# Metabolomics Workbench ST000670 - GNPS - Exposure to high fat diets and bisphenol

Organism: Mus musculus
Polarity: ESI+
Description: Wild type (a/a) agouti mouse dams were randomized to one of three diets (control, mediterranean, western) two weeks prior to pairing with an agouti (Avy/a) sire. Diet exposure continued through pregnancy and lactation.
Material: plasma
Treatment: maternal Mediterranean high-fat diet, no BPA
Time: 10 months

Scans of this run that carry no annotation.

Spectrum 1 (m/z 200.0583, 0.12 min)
56.9633:10 71.9491:9 98.9695:100 116.9789:42 134.9880:25 139.9934:12 158.0015:21 177.0317:15 195.0049:13 195.0419:11

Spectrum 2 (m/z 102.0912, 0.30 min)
60.0429:100 60.0789:20

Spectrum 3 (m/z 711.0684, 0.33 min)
177.0323:12 285.0293:16 336.0330:51 338.0302:100 340.0268:35 391.0292:16 444.0295:40 446.0265:29 497.0291:22 499.0261:22

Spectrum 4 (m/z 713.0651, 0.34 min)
285.0470:21 336.0534:28 338.0508:100 340.0477:81 393.0504:22 444.0568:36 446.0536:62 448.0505:25 499.0570:41 501.0537:25

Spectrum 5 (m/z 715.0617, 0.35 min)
285.0462:17 338.0503:73 340.0475:100 342.0442:48 393.0502:19 446.0531:50 448.0506:48 499.0564:23 501.0539:37 715.0634:24

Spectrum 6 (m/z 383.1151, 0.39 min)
120.9661:9 136.9398:100 202.9687:33 218.9427:62 284.9723:49 300.9461:83

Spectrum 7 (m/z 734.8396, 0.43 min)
292.8752:85 316.9193:95 456.8823:54 480.9243:50 496.8999:67 498.8925:62 554.8564:78 578.9020:54 596.8818:55 734.8354:100

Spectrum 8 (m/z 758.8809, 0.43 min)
218.9426:29 300.9445:47 316.9192:68 480.9247:40 496.8949:37 562.9272:43 578.9022:78 594.8781:29 660.9066:33 758.8835:100

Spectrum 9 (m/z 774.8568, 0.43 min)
218.9416:41 300.9471:57 316.9194:91 398.9201:37 480.9257:58 496.8995:75 578.9019:100 594.8757:88 758.8849:59 774.8588:97

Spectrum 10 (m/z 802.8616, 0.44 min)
234.9175:33 300.9460:44 316.9200:85 480.9241:33 496.8984:63 578.9024:79 594.8760:74 676.8733:47 758.8835:38 774.8539:100

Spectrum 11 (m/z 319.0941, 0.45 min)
94.9297:5 136.9384:11 138.9383:17 160.9015:2 176.9305:2 218.9415:3 220.9407:5 236.9147:3 274.9079:6 319.0932:100

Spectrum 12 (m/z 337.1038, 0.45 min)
136.9408:9 176.8737:13 234.9161:19 319.0943:27 333.0602:5 333.1105:5 333.1295:5 333.1487:6 333.1674:6 337.1043:100

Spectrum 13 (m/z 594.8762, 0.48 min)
176.8742:7 409.1629:5 425.1388:20 496.9026:10 497.1457:9 578.3746:11 578.9019:6 579.1957:7 579.3506:100 594.8740:5

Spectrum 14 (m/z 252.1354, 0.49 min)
59.0515:3 101.0577:6 126.0663:3 127.0515:5 157.0978:4 168.1124:4 192.1042:6 210.1530:6 235.1663:22 252.1360:100

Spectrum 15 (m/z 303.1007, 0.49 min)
94.9300:23 136.9391:28 138.9368:30 144.9276:16 160.9010:11 220.9405:32 252.1383:87 252.1762:26 258.9348:33 303.1007:100

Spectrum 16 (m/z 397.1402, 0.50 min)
176.8786:9 254.9155:5 289.0855:5 303.1002:8 369.1762:4 387.0772:4 387.1508:10 387.1813:100 387.2340:32 397.1411:57

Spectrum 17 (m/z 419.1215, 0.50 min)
176.8763:5 303.1007:3 320.9271:5 336.9215:4 359.0850:4 387.1740:9 387.2299:4 397.1400:22 397.1637:3 419.1220:100

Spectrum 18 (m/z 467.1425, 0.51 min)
450.1523:8 453.1687:100 463.2674:64 467.1446:36

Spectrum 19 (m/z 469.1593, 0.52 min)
338.0240:3 373.2709:2 394.0826:3 394.1016:2 409.1609:4 451.1489:2 453.1693:23 463.2634:17 467.1488:16 469.1591:100

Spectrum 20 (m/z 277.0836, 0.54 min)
234.9997:4 261.1073:26 266.1500:77 277.0836:100

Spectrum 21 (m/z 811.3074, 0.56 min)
425.1378:30 439.2082:5 453.1687:15 460.2727:6 473.2632:29 521.3091:100 811.3004:4

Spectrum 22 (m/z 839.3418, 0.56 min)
425.1363:25 453.1680:100 839.3405:13

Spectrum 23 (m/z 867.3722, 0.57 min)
453.1664:100 454.0587:10 454.2450:6 454.3809:8 454.4108:8 454.5552:19 454.7206:28 454.8813:12 455.0576:8 867.3683:20

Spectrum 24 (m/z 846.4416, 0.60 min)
119.0861:13 135.0811:5 281.1394:11 415.2114:100 432.2380:42 846.4414:23

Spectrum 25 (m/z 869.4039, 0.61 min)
453.1678:55 454.1717:75 455.1685:100

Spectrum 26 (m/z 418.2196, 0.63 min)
119.0851:73 120.0884:64 121.0917:20 122.0990:4 135.0804:7 136.0819:4 137.0852:3 397.1794:4 414.2151:22 418.2203:100

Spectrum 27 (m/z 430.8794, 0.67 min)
119.0853:18 120.0881:6 133.0639:39 135.0801:7 279.1239:7 297.1317:18 414.1965:7 415.2103:21 417.2179:100 417.2605:7

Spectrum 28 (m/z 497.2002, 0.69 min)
363.1266:4 437.1935:14 453.1660:100 497.1978:15

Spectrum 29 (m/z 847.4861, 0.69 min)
119.0857:14 281.1381:8 415.2104:99 416.2148:100 432.2370:39 433.2413:39

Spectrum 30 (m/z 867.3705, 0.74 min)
453.1669:100 454.2454:4 454.5576:11 867.3702:20

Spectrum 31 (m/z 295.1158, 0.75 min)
133.0643:100 136.9420:5 151.1087:5 179.1422:7 222.1189:6 241.1947:7 247.1004:6 253.1550:6 259.2061:5 277.2147:51

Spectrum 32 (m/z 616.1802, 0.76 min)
175.0146:4 231.0777:1 233.1755:1 275.0674:2 331.1302:13 387.1920:14 498.1477:1 557.1627:12 599.4344:2 616.1766:100

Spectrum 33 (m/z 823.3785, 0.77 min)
409.1748:13 437.1936:100 455.1689:6 616.1757:10 823.3790:42

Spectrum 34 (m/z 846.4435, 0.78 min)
119.0860:10 281.1389:7 415.2115:100 432.2389:29 846.4430:14

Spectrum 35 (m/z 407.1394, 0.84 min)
175.0158:3 227.0479:2 257.0565:6 313.1199:50 361.1772:3 369.1819:45 386.2049:5 407.1381:100

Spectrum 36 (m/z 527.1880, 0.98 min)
129.1013:4 471.1302:100 484.2713:6 484.3035:24 527.1935:72

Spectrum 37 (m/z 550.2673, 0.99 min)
393.0861:8 449.1478:20 471.1299:24 477.1753:6 494.2077:14 505.2185:7 527.1945:17 533.2355:4 533.3865:4 550.2705:100

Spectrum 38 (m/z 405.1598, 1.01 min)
133.0643:9 287.0670:21 343.1321:100 349.0971:28 372.3087:23 399.1927:28 399.2137:20 399.2589:14 399.3285:26 405.1609:30

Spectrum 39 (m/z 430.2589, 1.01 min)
133.0646:93 251.1285:60 279.1183:4 343.1311:9 385.2006:14 407.1322:32 407.1808:100 407.2789:5 413.1973:7 430.2584:52

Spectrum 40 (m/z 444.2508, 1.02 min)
119.0871:36 133.0643:20 251.1272:32 343.1301:24 399.1976:27 407.1407:17 407.1847:27 427.2092:21 430.2597:27 444.2518:100

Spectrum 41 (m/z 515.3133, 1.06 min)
59.0624:20 119.0858:5 161.1311:5 261.1100:5 439.2474:4 457.2588:22 494.3209:16 502.2749:5 502.3155:71 515.3110:100

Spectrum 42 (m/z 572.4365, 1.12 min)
133.0852:4 184.0728:82 415.2504:5 550.3273:8 555.4089:12 568.3372:100 572.4346:62

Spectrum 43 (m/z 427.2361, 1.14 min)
59.0607:8 133.0626:6 207.1019:12 263.1273:39 391.1882:5 397.1996:100 414.2369:9 427.2325:10

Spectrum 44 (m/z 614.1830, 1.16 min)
146.9814:4 385.2711:4 407.2550:9 531.2477:65 532.2781:6 590.3206:100 614.1780:18

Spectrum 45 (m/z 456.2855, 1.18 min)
135.0793:8 156.1366:18 207.0975:9 208.1050:13 263.1267:9 264.1339:20 397.1996:22 398.2045:69 398.3252:100 456.2870:57

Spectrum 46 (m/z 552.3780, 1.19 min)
124.9997:8 184.0740:100 494.3249:21 526.3267:5 544.3396:13

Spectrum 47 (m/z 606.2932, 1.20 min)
523.2228:18 547.2214:20 558.2954:8 582.2951:63 606.2958:100

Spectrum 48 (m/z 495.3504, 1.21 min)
104.1074:12 124.9997:6 184.0735:100 185.0764:17 476.3144:9 477.3176:26

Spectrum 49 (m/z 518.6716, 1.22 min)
184.0725:36 185.0757:7 477.3155:12 495.3268:100

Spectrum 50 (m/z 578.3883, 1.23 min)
184.0727:80 185.0769:9 520.3394:91 551.3320:13 569.3432:100 578.3937:8

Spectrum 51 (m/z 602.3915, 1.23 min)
184.0729:30 520.3398:23 526.3292:5 544.3403:100 569.3442:8 602.3937:9

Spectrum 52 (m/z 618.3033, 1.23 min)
184.0731:21 473.1969:4 502.2621:5 520.3385:9 526.3229:6 544.3392:100 558.2847:9 602.3923:7 618.3086:81

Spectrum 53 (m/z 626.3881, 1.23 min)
184.0722:17 337.2040:6 502.2620:7 520.3398:5 544.3391:33 558.2861:20 568.3385:100 618.1814:29 618.3073:72 626.3889:10

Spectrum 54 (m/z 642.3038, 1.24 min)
184.0731:5 343.1935:8 523.2101:4 526.2606:7 544.3391:5 568.3406:33 582.2873:23 618.3087:12 626.3278:10 642.3081:100

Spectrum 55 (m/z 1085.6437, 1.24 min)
184.0731:3 520.3387:11 542.3191:5 544.3380:12 566.3211:6 1063.6692:58 1085.6547:100

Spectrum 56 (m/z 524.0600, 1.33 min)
184.0722:45 185.0757:21 186.0772:22 187.0799:4 481.2304:19 504.3334:18 506.3378:5 521.3458:4 522.3441:100

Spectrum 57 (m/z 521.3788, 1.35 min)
86.0975:5 104.1077:22 105.1107:8 124.9996:8 184.0731:100 185.0760:41 338.2765:5 503.3320:66 519.6776:7

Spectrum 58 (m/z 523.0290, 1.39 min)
104.1070:20 105.1096:8 124.9991:7 184.0724:100 185.0754:42 186.0769:45 464.3112:8 482.3241:89 504.3337:20 505.3380:36

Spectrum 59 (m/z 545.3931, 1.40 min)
104.1078:20 105.1106:5 124.9994:5 184.0733:100 185.0760:25 483.2484:4 527.3320:46 543.5977:5

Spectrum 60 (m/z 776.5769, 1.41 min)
133.0850:3 177.1112:2 184.0727:11 185.0756:3 527.3293:4 545.3419:19 591.3571:12 716.2780:1 759.5471:1 776.5717:100

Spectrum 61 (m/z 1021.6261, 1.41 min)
520.3396:100 544.3391:23 776.5719:10 1021.6245:53

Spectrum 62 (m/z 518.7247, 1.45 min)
146.9811:30 184.0735:22 313.2734:45 459.2482:100 460.2508:9

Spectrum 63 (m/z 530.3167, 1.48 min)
124.9994:8 184.0728:100 337.2741:7 389.2692:6 443.2566:4 471.2481:25 502.3298:25 518.3218:12 520.3390:76 530.3210:65

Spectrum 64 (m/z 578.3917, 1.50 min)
184.0727:45 459.2463:11 502.3282:6 518.3203:59 520.3388:100 570.3535:36

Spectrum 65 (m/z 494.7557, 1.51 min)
104.1079:11 184.0723:100 476.3212:30 477.3020:12 492.7270:5

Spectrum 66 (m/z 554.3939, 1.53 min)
184.0727:27 478.3279:4 496.3397:100 544.3375:17 554.3924:9

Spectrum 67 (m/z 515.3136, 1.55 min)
104.1069:12 184.0729:40 185.0765:17 186.0781:13 313.2733:7 315.2830:5 478.3285:16 480.3336:18 498.3450:100 515.3143:7

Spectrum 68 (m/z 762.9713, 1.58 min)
104.1070:10 478.3282:7 485.7729:2 496.3362:4 515.3123:27 515.8148:4 534.2916:6 649.4472:44 658.2857:2 762.9791:100

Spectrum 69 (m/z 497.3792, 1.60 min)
86.0978:5 104.1079:23 105.1111:10 125.0002:10 184.0733:100 185.0760:44 314.2774:10 479.3325:70 495.7563:7

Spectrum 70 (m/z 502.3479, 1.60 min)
125.0003:15 184.0733:100 185.0760:33 313.2733:5 314.2779:9 443.2713:15 479.3305:21 497.3433:24 502.3481:42

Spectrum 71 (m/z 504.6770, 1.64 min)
184.0727:9 185.0761:6 186.0791:10 363.2894:51 445.2846:6 482.3447:8 486.2921:8 496.3307:7 499.3517:14 500.3493:100

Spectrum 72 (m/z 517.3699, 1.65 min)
327.2004:19 459.2467:2 495.3901:5 512.4135:38 517.3698:100

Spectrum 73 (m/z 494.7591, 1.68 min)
104.1079:16 124.9990:8 184.0734:100 229.0018:15 435.1721:19 436.1791:12 449.2032:13 477.2045:9 478.2192:15 478.3288:35

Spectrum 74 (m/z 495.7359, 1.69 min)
86.0977:6 104.1077:25 124.9998:10 184.0731:100 258.1095:4 313.2737:11 478.3287:65

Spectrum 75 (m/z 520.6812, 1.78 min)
104.1076:16 184.0727:100 283.1747:32 451.3625:12 461.2523:11 468.3891:46 485.2658:6 496.3391:13 502.3308:21 518.3204:13

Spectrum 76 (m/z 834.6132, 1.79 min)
133.0858:3 177.1116:2 591.3588:8 635.3841:10 790.5863:50 834.6144:100

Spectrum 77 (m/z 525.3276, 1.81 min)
104.1069:7 124.9986:4 184.0730:100 185.0756:14 186.0777:19 492.3424:5 507.3508:16 510.3554:83

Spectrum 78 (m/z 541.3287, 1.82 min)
104.1068:60 184.0720:100 339.2196:13 339.2877:17 475.2123:27 504.2738:18 504.3440:80 522.3514:36 523.3567:17 525.3627:60

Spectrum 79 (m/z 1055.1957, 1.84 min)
522.3545:44 1043.7014:100 1044.7045:16 1055.1919:12

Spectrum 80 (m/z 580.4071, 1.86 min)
184.0727:11 504.3432:5 522.3558:100 560.3112:11 580.4076:8

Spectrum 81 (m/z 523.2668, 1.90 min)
104.1080:19 105.1108:5 125.0000:5 184.0738:100 185.0764:25 340.2935:5 505.3487:43 521.6877:4

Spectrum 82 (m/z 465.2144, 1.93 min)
119.0857:11 197.0715:9 220.1247:34 223.1482:10 235.1480:100 237.1631:31 259.0127:12 313.1370:11 331.1453:54 465.2191:22

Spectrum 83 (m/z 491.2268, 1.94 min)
165.0308:10 183.0412:15 229.0024:41 379.1067:7 435.1698:100 491.2319:12

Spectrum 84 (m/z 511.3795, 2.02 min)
104.1078:20 105.1106:5 124.9998:5 184.0736:100 185.0764:27 328.2925:6 493.3483:46 509.7247:4

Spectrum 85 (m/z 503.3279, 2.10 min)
133.0855:2 177.1118:1 195.1227:1 239.1490:20 313.1194:1 421.3509:11 438.2957:2 438.3787:19 447.1970:2 503.3340:100

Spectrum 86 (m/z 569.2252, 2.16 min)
341.3024:1 471.2860:12 508.3734:7 511.1969:1 530.3583:21 531.2729:1 569.2288:100

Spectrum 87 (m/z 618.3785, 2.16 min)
88.1129:32 530.3652:3 531.2740:3 569.2292:47 569.4183:3 618.3772:100

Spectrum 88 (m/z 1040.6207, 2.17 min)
509.3771:6 510.3543:100 547.3333:11 553.2539:29 760.5767:68 1040.6254:21

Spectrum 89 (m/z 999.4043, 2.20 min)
455.1347:6 511.1980:69 591.3578:3 804.6043:29 999.4054:100

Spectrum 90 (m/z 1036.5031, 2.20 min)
397.2004:7 511.1977:16 531.2739:100 546.3525:5 547.2701:5 547.3537:6 548.2990:48 548.3561:4 999.4040:24 1036.5072:41

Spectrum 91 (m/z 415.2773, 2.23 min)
313.2046:16 331.2157:18 373.2255:5 399.3067:100 415.2792:21

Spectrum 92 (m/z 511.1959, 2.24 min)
184.0725:7 185.0761:2 313.2041:9 331.2144:13 373.2303:2 399.3063:15 415.2813:10 455.1348:26 493.3491:4 511.1974:100

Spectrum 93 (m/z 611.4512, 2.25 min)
313.2052:8 331.2141:6 503.2523:24 524.3694:8 531.2736:4 551.4332:13 562.3259:100

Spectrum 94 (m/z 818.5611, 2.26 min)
503.3033:11 672.5220:6 716.5479:61 818.5557:100

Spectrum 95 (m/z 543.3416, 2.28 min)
240.0990:10 327.2870:5 341.3039:11 343.3103:9 473.2627:53 484.2480:7 526.3777:61 532.2769:36 532.3364:100 532.3831:22

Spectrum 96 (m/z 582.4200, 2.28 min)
184.0725:38 524.3696:100 582.4243:11

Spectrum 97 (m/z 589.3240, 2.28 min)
59.0622:16 184.0728:15 506.3589:2 524.3696:31 543.3457:2 582.4207:3 589.3262:100

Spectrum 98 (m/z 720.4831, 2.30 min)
301.2108:20 377.2620:15 415.2541:34 543.3500:9 546.3482:9 628.4988:100 655.3254:17 655.4219:16 655.4831:21 678.1449:12

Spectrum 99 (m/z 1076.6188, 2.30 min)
487.2804:7 546.3538:55 1069.7162:100 1076.6207:11

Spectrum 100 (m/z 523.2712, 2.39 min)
104.1056:9 125.0003:9 184.0731:100 184.8519:7 185.0728:18 258.1091:12 342.3065:4 447.2882:10 505.3492:13 506.3609:44

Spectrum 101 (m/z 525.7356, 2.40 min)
86.0976:5 104.1075:21 105.1107:9 124.9999:9 184.0730:100 185.0759:37 342.3087:9 507.3631:69 523.6968:6

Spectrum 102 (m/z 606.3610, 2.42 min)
177.1131:4 327.2012:41 523.4197:9 540.4471:100 546.3514:5 606.3605:20

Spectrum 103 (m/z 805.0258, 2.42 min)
104.1076:6 506.3586:4 524.3705:3 540.4434:3 543.3431:7 543.8419:2 562.3204:2 606.3632:4 606.4027:8 805.0267:100

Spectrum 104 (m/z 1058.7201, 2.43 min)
524.3696:21 546.3517:11 805.0255:40 805.5277:15 1047.7328:100 1048.7369:19 1058.7194:28

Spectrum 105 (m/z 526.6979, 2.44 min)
86.0974:4 104.1080:24 105.1108:9 124.9997:6 184.0735:100 185.0763:44 186.0776:30 343.3108:5 508.3662:64 524.6938:7

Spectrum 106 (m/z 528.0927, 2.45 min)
124.9994:6 184.0730:73 185.0759:37 186.0777:34 187.0813:6 343.3114:8 508.3658:32 509.3676:5 510.3710:13 526.3756:100

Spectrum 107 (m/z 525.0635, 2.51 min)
86.0976:4 104.1078:22 105.1108:5 124.9998:7 184.0733:100 185.0761:26 342.3085:6 506.3596:10 507.3635:50

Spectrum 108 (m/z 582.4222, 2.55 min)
184.0727:10 506.3589:6 524.3703:100 562.3251:14 582.4208:9

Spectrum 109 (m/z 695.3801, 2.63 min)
59.0628:41 337.0234:21 393.0851:22 469.1183:14 525.1799:55 581.2424:100 637.3053:41

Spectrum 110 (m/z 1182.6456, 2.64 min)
546.3523:100 695.3587:21 1182.6487:63

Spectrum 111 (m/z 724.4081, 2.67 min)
88.1133:20 525.1816:1 581.2430:4 637.3029:7 682.3616:12 724.4100:100

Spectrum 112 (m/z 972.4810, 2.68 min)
581.2436:17 637.3044:100 638.3123:28 654.3314:38 655.3376:8 972.4847:26

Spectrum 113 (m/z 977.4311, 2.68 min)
525.1750:5 581.2419:38 582.2463:6 637.3043:100 638.3095:24 659.2880:96 660.2916:14 977.4393:15

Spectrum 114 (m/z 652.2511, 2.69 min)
184.0727:29 520.3749:10 538.3845:100 635.2876:20

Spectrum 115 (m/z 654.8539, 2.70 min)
337.0234:8 393.0856:8 469.1159:4 525.1784:21 526.1820:10 581.2400:68 582.2439:37 637.3014:85 638.3054:100

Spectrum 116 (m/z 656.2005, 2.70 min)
526.1820:4 527.1850:5 581.2413:4 582.2452:13 583.2484:31 637.3027:4 638.3079:11 639.3096:100

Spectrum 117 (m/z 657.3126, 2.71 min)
527.1843:8 528.1876:5 581.2408:8 582.2439:9 583.2477:25 584.2505:28 637.3038:19 638.3067:16 639.3101:20 640.3136:100

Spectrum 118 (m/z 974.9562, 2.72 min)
581.2414:12 637.3044:100 638.3078:20 639.3099:8 654.3301:19 657.3141:6 659.2861:62 660.2881:9 738.4211:7 974.9590:23
